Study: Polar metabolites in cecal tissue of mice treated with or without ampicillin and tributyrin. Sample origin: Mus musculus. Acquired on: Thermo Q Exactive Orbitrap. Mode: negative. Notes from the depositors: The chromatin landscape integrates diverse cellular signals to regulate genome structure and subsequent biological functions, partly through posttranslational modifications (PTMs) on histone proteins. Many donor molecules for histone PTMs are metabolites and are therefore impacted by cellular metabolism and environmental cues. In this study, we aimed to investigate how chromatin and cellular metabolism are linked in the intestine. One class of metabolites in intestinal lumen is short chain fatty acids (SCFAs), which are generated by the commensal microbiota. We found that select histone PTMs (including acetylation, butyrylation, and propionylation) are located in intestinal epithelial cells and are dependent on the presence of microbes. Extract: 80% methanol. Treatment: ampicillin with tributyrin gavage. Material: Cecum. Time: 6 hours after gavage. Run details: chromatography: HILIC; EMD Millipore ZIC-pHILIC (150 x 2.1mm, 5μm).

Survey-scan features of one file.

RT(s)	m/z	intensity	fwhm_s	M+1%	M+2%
217	843.560	2.2e5	113	-	-
217	507.273	1.9e5	29	-	-
217	756.555	7.4e4	109	-	-
218	115.040	1.5e5	132	-	-
218	173.118	7.0e4	16	-	-
220	60.978	1.5e5	13	-	-
220	270.048	9.1e4	18	-	-
220	199.043	8.1e4	16	-	-
221	495.279	1.1e5	29	32	10
224	66.010	2.0e5	7	-	-
224	136.052	1.6e5	9	-	-
224	483.273	2.7e5	25	25	-
224	607.386	7.6e4	33	-	-
226	159.067	2.2e5	18	-	-
228	195.030	8.7e4	11	-	-
228	822.578	9.4e4	109	-	-
229	144.992	7.4e4	143	-	-
233	129.092	1.6e5	42	-	-
233	213.023	1.1e5	13	-	-
233	538.321	2.1e5	33	31	-
235	124.052	1.8e5	69	-	-
235	61.008	1.4e5	7	-	-
235	187.134	1.3e5	16	-	-
235	122.036	1.1e5	7	-	-
235	134.072	1.1e5	36	-	-
235	146.072	8.2e4	18	-	-
235	137.036	7.8e4	95	-	-
235	123.020	5.6e4	42	-	-
235	515.305	7.0e4	42	-	-
237	99.020	2.3e5	36	-	-
237	253.108	1.7e5	15	-	-
237	143.071	1.0e5	16	-	-
238	172.991	5.9e5	13	8	4
238	68.996	5.5e5	11	-	-
238	221.082	9.4e4	15	-	-
240	206.997	6.8e4	15	-	-
240	258.117	6.6e4	16	-	-
241	869.558	1.1e5	27	-	-
242	314.034	1.6e5	16	15	-
242	159.103	9.3e4	15	-	-
242	165.019	6.0e4	82	-	-
242	476.278	8.9e4	29	28	-
244	125.036	3.1e5	24	5	-
244	196.025	1.8e5	13	-	-
244	69.009	1.8e5	9	-	-
244	187.098	1.6e5	15	-	-
244	86.025	1.5e5	164	-	-
244	114.020	1.1e5	98	-	-
244	169.087	9.9e4	16	-	-
244	199.061	8.8e4	31	-	-
244	452.279	6.2e4	29	-	-
246	65.998	4.2e5	22	-	-
246	155.071	1.9e5	16	-	-
246	96.009	1.5e5	178	-	-
246	60.978	1.2e5	7	-	-
246	154.064	7.0e4	16	-	-
248	72.989	1.4e5	7	-	-
248	61.008	1.2e5	7	-	-
248	114.936	7.1e4	29	-	-
248	188.002	6.4e4	13	-	-
248	529.284	7.0e4	35	-	-
249	270.117	2.4e5	18	16	-
249	274.124	6.5e4	18	-	-
249	235.121	6.0e4	66	-	-
250	494.258	1.5e5	31	-	-
251	175.098	1.4e5	15	-	-
251	261.098	5.9e4	33	-	-
252	637.396	1.2e5	47	-	-
252	871.534	8.7e4	33	59	-
253	72.988	1.5e5	7	-	-
255	125.036	2.8e5	11	-	-
255	187.025	1.4e5	15	-	-
255	143.035	1.1e5	15	-	-
255	79.957	8.6e4	7	-	-
255	254.054	7.6e4	18	-	-
255	74.025	7.4e4	154	-	-
257	172.063	6.7e4	13	-	-
259	72.988	1.8e5	9	-	-
259	116.935	1.6e5	29	-	-
259	60.977	1.4e5	16	-	-
259	584.054	3.0e5	16	27	105
260	196.011	1.3e5	13	-	-
260	213.964	1.2e5	15	-	-
260	189.038	5.8e4	13	-	-
261	588.047	1.1e5	15	31	14
262	188.986	1.4e5	11	-	-
262	847.535	8.1e4	35	-	-
264	239.997	2.0e5	13	12	-
264	229.108	8.2e4	16	-	-
264	862.554	5.8e5	42	42	18
264	809.517	1.3e5	36	-	-
266	120.901	4.5e5	11	-	-
266	162.894	2.5e5	11	-	-
266	160.897	2.2e5	11	-	-
266	72.989	1.3e5	7	-	-
266	93.009	7.6e4	9	-	-
266	164.891	6.5e4	11	-	-
266	831.504	2.8e5	35	-	-
266	639.412	7.9e4	35	-	-
266	805.489	6.2e4	29	-	-
266	545.315	6.0e4	33	-	-
268	185.028	5.2e5	22	7	-
268	838.561	5.3e5	51	54	-
268	808.512	3.1e5	35	-	-
268	832.511	2.5e5	36	-	-
269	215.093	2.4e5	18	12	-
269	202.091	1.3e5	16	-	-
269	149.994	9.1e4	250	-	-
269	380.129	8.4e4	18	-	-
270	806.498	1.1e5	33	-	-
271	93.010	1.1e5	15	-	-
271	67.030	8.5e4	20	-	-
271	230.997	8.0e4	11	-	-
271	101.036	5.9e4	55	-	-
272	807.504	2.4e5	35	-	-
272	487.328	7.2e4	31	28	-
273	92.026	5.5e5	22	4	-
273	120.057	3.6e5	36	-	-
273	349.060	2.5e5	13	12	-
273	107.025	2.3e5	36	-	-
273	66.010	2.3e5	7	-	-
273	69.009	2.0e5	7	-	-
273	148.052	1.9e5	36	-	-
273	138.067	1.5e5	29	-	-
273	239.140	1.2e5	285	-	-
273	107.038	1.2e5	29	-	-
273	61.008	1.1e5	11	-	-
273	146.072	8.8e4	36	-	-
273	94.005	8.3e4	18	-	-
273	84.020	6.7e4	18	-	-
273	94.041	5.9e4	20	-	-
273	840.574	8.7e4	31	-	-
273	640.418	5.9e4	29	30	-
275	87.045	1.2e5	16	-	-
275	127.113	1.0e5	13	-	-
275	137.941	6.4e4	33	-	-
275	867.559	5.7e4	35	-	-
277	145.087	5.2e5	11	7	-
277	433.332	5.8e4	22	-	-
277	870.588	2.4e5	111	48	26
277	592.866	9.3e4	22	-	-
277	593.874	7.4e4	18	-	-
279	91.030	4.8e5	33	-	-
279	133.052	4.6e5	18	-	-
279	121.052	4.4e5	22	-	-
279	173.987	3.9e5	11	-	-
279	131.036	3.5e5	20	-	-
279	118.041	3.2e5	22	-	-
279	136.052	2.7e5	36	-	-
279	147.068	2.7e5	18	-	-
279	122.036	2.5e5	13	-	-
279	163.063	2.3e5	13	-	-
279	186.078	2.3e5	15	-	-
279	90.010	2.1e5	7	-	-
279	96.057	2.1e5	18	-	-
279	150.067	1.9e5	18	-	-
279	108.020	1.9e5	20	-	-
279	105.046	1.8e5	20	-	-
279	172.063	1.8e5	7	-	-
279	108.057	1.6e5	22	-	-
279	134.072	1.6e5	31	-	-
279	144.057	1.3e5	33	-	-
279	135.068	1.1e5	20	-	-
279	116.025	1.1e5	15	-	-
279	149.047	1.0e5	20	-	-
279	104.026	9.5e4	18	-	-
279	115.004	9.4e4	13	-	-
279	177.078	9.3e4	27	-	-
279	198.079	9.3e4	27	-	-
279	135.031	8.8e4	16	-	-
279	148.063	8.2e4	7	-	-
279	155.071	7.9e4	20	-	-
279	158.047	7.8e4	11	-	-
279	184.063	7.5e4	13	-	-
279	160.063	7.2e4	13	-	-
279	119.062	6.8e4	26	-	-
279	119.036	6.3e4	11	-	-
279	117.021	6.2e4	7	-	-
279	812.543	5.9e5	45	42	-
279	846.587	4.6e5	113	48	-
279	821.575	3.6e5	113	-	-
279	790.552	3.5e5	43	25	-
279	510.290	1.9e5	20	33	-
279	758.498	1.0e5	24	51	-
279	765.572	7.8e4	64	-	-
279	725.507	6.1e4	89	65	-
280	258.117	2.8e5	22	-	-
280	79.957	9.3e4	7	-	-
280	248.096	9.2e4	13	-	-
281	784.514	2.3e5	40	46	-
281	687.332	9.3e4	24	-	-
281	782.499	8.0e4	29	44	-
281	546.393	7.4e4	15	-	-
281	603.027	6.9e4	9	-	-
281	869.575	5.8e4	24	-	-
282	159.103	4.9e5	9	11	-
282	135.971	4.5e5	7	-	-
282	114.936	2.1e5	16	-	-
282	135.945	1.5e5	45	-	-
282	193.018	8.0e4	11	-	-
